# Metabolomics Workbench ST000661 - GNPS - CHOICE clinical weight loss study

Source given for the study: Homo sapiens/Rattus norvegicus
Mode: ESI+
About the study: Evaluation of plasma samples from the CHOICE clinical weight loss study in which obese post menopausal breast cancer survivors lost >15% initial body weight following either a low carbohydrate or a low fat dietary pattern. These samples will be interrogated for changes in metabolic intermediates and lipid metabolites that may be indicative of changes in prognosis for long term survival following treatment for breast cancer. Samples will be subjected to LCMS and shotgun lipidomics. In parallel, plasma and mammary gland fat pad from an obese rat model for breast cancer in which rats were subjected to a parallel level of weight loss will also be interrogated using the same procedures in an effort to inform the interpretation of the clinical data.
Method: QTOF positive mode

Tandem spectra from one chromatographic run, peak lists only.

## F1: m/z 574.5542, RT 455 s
<peaks>
574.552, 100
262.253, 51
264.270, 14
236.240, 9
250.255, 3
</peaks>

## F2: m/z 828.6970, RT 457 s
<peaks>
828.694, 100
184.073, 38
666.637, 33
648.632, 12
198.091, 5
769.564, 3
185.076, 3
826.055, 2
</peaks>

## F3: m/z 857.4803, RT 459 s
<peaks>
652.600, 100
776.591, 71
195.037, 25
857.482, 24
835.671, 19
835.642, 15
612.614, 6
650.557, 5
</peaks>

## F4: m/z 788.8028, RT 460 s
<peaks>
184.074, 100
185.077, 23
770.659, 7
786.171, 6
</peaks>

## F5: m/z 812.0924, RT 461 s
<peaks>
184.074, 100
185.076, 26
788.657, 15
809.661, 14
782.646, 14
628.594, 10
752.595, 8
125.000, 7
751.601, 6
604.595, 5
</peaks>

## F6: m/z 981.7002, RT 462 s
<peaks>
787.670, 100
981.696, 23
184.074, 17
</peaks>

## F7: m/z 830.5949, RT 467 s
<peaks>
830.600, 100
184.073, 64
385.273, 23
185.077, 19
186.078, 12
446.337, 11
689.587, 8
771.510, 5
812.686, 5
772.602, 3
771.579, 3
</peaks>

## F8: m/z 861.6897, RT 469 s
<peaks>
861.678, 100
802.605, 21
678.617, 11
184.073, 4
850.683, 4
803.704, 3
667.621, 2
791.602, 1
831.646, 1
835.662, 1
858.940, 1
</peaks>

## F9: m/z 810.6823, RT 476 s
<peaks>
184.074, 100
792.670, 86
630.618, 42
264.269, 21
612.609, 11
627.583, 7
185.078, 7
648.636, 7
751.578, 6
627.528, 5
616.559, 5
125.001, 5
669.608, 5
751.521, 4
751.617, 4
</peaks>

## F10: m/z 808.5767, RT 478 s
<peaks>
808.585, 100
184.073, 10
749.502, 5
667.598, 4
749.622, 4
337.274, 3
625.509, 3
625.631, 2
603.523, 2
472.355, 2
806.083, 1
185.076, 1
186.079, 1
363.288, 1
389.304, 1
806.039, 1
146.985, 1
392.287, 1
362.269, 1
805.958, 1
749.655, 1
</peaks>

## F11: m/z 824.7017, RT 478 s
<peaks>
765.596, 100
641.603, 50
764.591, 14
640.598, 12
184.073, 7
822.060, 5
</peaks>

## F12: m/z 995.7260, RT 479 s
<peaks>
801.683, 100
995.717, 29
184.074, 12
</peaks>

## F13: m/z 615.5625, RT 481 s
<peaks>
580.526, 100
615.566, 18
316.282, 10
314.276, 9
315.282, 9
339.289, 8
342.297, 8
580.380, 5
578.517, 5
341.287, 4
</peaks>

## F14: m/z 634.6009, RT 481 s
<peaks>
616.600, 100
264.274, 59
616.642, 19
263.261, 19
266.243, 6
252.271, 6
250.256, 6
184.076, 5
</peaks>

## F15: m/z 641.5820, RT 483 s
<peaks>
606.546, 100
641.580, 57
341.297, 50
340.294, 47
342.300, 29
339.289, 20
604.539, 11
624.553, 9
605.541, 7
623.559, 4
</peaks>

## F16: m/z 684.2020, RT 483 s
<peaks>
684.200, 100
429.088, 30
341.018, 20
355.070, 11
221.084, 4
281.050, 3
266.999, 3
207.032, 3
400.982, 2
324.989, 2
295.100, 2
475.013, 2
359.024, 2
489.063, 1
</peaks>

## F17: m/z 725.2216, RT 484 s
<peaks>
665.006, 100
643.529, 44
725.212, 41
665.035, 39
621.032, 38
59.064, 26
448.997, 19
324.905, 17
59.072, 5
</peaks>

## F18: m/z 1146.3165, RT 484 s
<peaks>
1146.323, 100
371.101, 14
355.066, 11
429.089, 10
1111.295, 8
445.123, 8
221.095, 4
835.682, 3
281.054, 2
836.186, 2
835.768, 2
577.114, 2
415.033, 2
266.997, 1
763.607, 1
667.169, 1
503.096, 1
577.148, 1
836.054, 1
341.046, 1
355.102, 1
</peaks>

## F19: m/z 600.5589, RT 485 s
<peaks>
600.567, 100
565.519, 13
313.273, 12
341.300, 4
264.269, 3
264.289, 1
</peaks>

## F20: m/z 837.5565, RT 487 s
<peaks>
778.609, 100
654.616, 55
643.529, 16
837.555, 6
217.018, 4
</peaks>

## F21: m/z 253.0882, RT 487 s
<peaks>
195.036, 100
116.969, 77
59.064, 43
253.090, 9
134.979, 6
</peaks>

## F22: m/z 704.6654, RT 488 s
<peaks>
704.667, 100
59.064, 16
184.073, 10
628.598, 4
185.079, 2
262.260, 1
</peaks>

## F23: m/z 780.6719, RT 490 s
<peaks>
780.672, 100
745.621, 10
264.269, 9
597.487, 8
184.075, 6
600.606, 6
721.491, 3
737.603, 3
721.454, 2
618.618, 2
282.284, 2
737.534, 1
721.479, 1
575.502, 1
252.269, 1
250.264, 1
474.322, 1
250.250, 1
481.385, 1
238.263, 1
</peaks>

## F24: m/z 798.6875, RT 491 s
<peaks>
780.673, 100
618.619, 37
184.073, 19
264.269, 17
600.610, 11
</peaks>

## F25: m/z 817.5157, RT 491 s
<peaks>
184.074, 100
185.076, 27
186.078, 10
799.693, 4
</peaks>

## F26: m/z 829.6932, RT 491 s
<peaks>
829.696, 100
184.073, 19
811.686, 11
649.629, 4
631.625, 4
821.707, 2
185.079, 2
827.032, 1
827.061, 1
762.636, 1
198.090, 1
</peaks>

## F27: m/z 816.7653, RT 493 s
<peaks>
184.074, 100
185.076, 23
798.690, 9
814.111, 8
</peaks>

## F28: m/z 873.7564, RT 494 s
<peaks>
815.698, 100
184.073, 20
873.751, 16
</peaks>

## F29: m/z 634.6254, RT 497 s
<peaks>
616.603, 100
262.253, 36
598.594, 9
264.270, 6
250.254, 6
280.267, 5
</peaks>

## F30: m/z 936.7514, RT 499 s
<peaks>
878.701, 100
851.697, 20
936.758, 18
184.075, 8
</peaks>

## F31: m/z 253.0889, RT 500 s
<peaks>
195.036, 100
116.969, 83
59.064, 41
253.090, 11
134.979, 7
</peaks>

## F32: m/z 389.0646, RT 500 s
<peaks>
195.037, 100
116.969, 32
371.053, 17
389.065, 5
134.979, 5
</peaks>

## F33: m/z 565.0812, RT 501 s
<peaks>
371.055, 100
195.036, 27
329.008, 14
565.084, 9
310.998, 6
</peaks>

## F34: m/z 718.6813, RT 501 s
<peaks>
718.684, 100
642.617, 14
59.064, 10
184.074, 7
184.089, 4
577.518, 3
59.074, 2
59.082, 1
</peaks>

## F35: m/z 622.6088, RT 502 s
<peaks>
604.599, 100
264.269, 45
622.615, 34
586.593, 10
282.276, 6
</peaks>

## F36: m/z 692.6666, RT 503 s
<peaks>
692.660, 100
59.064, 21
674.646, 13
634.622, 7
280.266, 7
616.619, 5
657.554, 4
263.246, 2
262.269, 1
</peaks>

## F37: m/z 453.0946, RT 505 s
<peaks>
259.063, 100
453.093, 41
217.015, 35
259.081, 29
</peaks>

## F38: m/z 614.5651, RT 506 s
<peaks>
579.533, 100
264.267, 20
341.307, 14
614.572, 13
265.272, 9
563.346, 9
313.270, 7
266.277, 4
</peaks>

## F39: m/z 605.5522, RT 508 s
<peaks>
605.548, 100
264.268, 46
265.271, 44
587.589, 19
236.238, 9
282.279, 7
575.593, 6
237.239, 5
283.283, 5
250.254, 4
251.255, 4
252.269, 4
253.274, 3
</peaks>

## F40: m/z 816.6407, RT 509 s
<peaks>
195.036, 100
184.073, 67
816.634, 37
116.969, 10
185.076, 7
604.599, 6
757.515, 5
</peaks>

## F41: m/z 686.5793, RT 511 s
<peaks>
686.583, 100
671.653, 5
</peaks>

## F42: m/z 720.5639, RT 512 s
<peaks>
720.560, 100
579.530, 38
590.464, 6
432.371, 3
184.075, 3
</peaks>

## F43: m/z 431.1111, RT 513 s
<peaks>
237.083, 100
195.036, 67
116.968, 19
431.109, 7
134.978, 4
</peaks>

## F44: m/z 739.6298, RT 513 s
<peaks>
739.627, 100
369.348, 27
59.064, 11
370.354, 7
147.120, 3
</peaks>

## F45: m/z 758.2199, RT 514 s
<peaks>
758.220, 100
281.052, 17
503.108, 14
341.018, 8
429.089, 8
415.037, 7
355.071, 6
221.085, 4
741.193, 2
147.067, 2
326.967, 2
755.837, 2
207.033, 2
295.103, 1
489.053, 1
475.001, 1
299.059, 1
400.985, 1
369.124, 1
</peaks>

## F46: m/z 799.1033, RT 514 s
<peaks>
411.047, 100
217.018, 63
605.076, 37
587.053, 19
799.104, 18
781.085, 7
</peaks>

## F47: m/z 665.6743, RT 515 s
<peaks>
665.673, 100
647.639, 61
278.286, 40
630.544, 38
279.288, 27
648.540, 15
647.665, 15
280.293, 15
59.065, 14
497.272, 3
339.338, 3
</peaks>

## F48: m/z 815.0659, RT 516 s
<peaks>
621.036, 100
603.031, 98
797.058, 63
427.013, 52
815.067, 36
445.026, 6
324.906, 5
184.072, 4
</peaks>

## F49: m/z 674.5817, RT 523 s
<peaks>
674.580, 100
642.637, 8
672.431, 6
290.280, 1
</peaks>

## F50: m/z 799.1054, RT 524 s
<peaks>
411.046, 100
217.017, 56
605.076, 35
799.099, 17
587.053, 17
781.081, 12
</peaks>

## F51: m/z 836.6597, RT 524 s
<peaks>
836.654, 100
476.384, 11
642.636, 11
361.272, 10
695.631, 5
184.073, 3
484.287, 2
777.593, 2
777.625, 1
269.226, 1
763.643, 1
653.584, 1
267.209, 1
653.614, 1
</peaks>
